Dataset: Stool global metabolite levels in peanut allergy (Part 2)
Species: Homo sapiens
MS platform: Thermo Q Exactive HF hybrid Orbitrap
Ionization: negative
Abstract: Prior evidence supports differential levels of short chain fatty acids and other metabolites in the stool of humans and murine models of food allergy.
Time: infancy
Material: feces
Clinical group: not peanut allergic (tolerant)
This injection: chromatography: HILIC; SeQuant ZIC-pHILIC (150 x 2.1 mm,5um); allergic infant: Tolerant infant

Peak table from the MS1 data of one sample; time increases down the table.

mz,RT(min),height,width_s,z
207.050,0.08,1.4e5,8,-
401.290,0.08,4.4e4,7,-
89.032,0.08,3.0e4,7,-
177.040,0.08,2.8e4,6,-
135.066,0.10,9.4e4,10,-
279.110,0.10,3.1e4,10,-
239.077,0.10,2.9e4,8,-
128.035,0.13,1.9e5,5,-
135.044,0.13,1.8e5,12,-
80.011,0.13,1.6e5,8,-
122.024,0.13,1.5e5,11,-
151.039,0.13,1.2e5,11,-
80.964,0.13,1.2e5,11,-
98.966,0.13,1.0e5,9,-
193.071,0.13,9.9e4,9,-
142.050,0.13,9.8e4,9,-
113.024,0.13,9.7e4,6,-
136.076,0.13,8.4e4,10,-
137.104,0.13,8.1e4,10,-
121.050,0.13,8.0e4,8,-
136.040,0.13,7.2e4,9,-
127.039,0.13,7.2e4,12,-
134.047,0.13,6.8e4,8,-
165.076,0.13,6.8e4,12,-
239.059,0.13,6.7e4,11,-
297.243,0.13,6.6e4,8,-
139.050,0.13,6.5e4,5,-
152.082,0.13,6.3e4,7,-
124.001,0.13,6.2e4,8,-
154.050,0.13,6.2e4,5,-
227.201,0.13,5.9e4,11,-
123.056,0.13,5.7e4,5,-
160.060,0.13,5.7e4,10,-
166.050,0.13,5.5e4,5,-
184.061,0.13,5.4e4,8,-
140.035,0.13,5.3e4,9,-
144.045,0.13,5.2e4,9,-
96.008,0.13,5.2e4,12,-
95.024,0.13,5.1e4,9,-
151.060,0.13,5.0e4,9,-
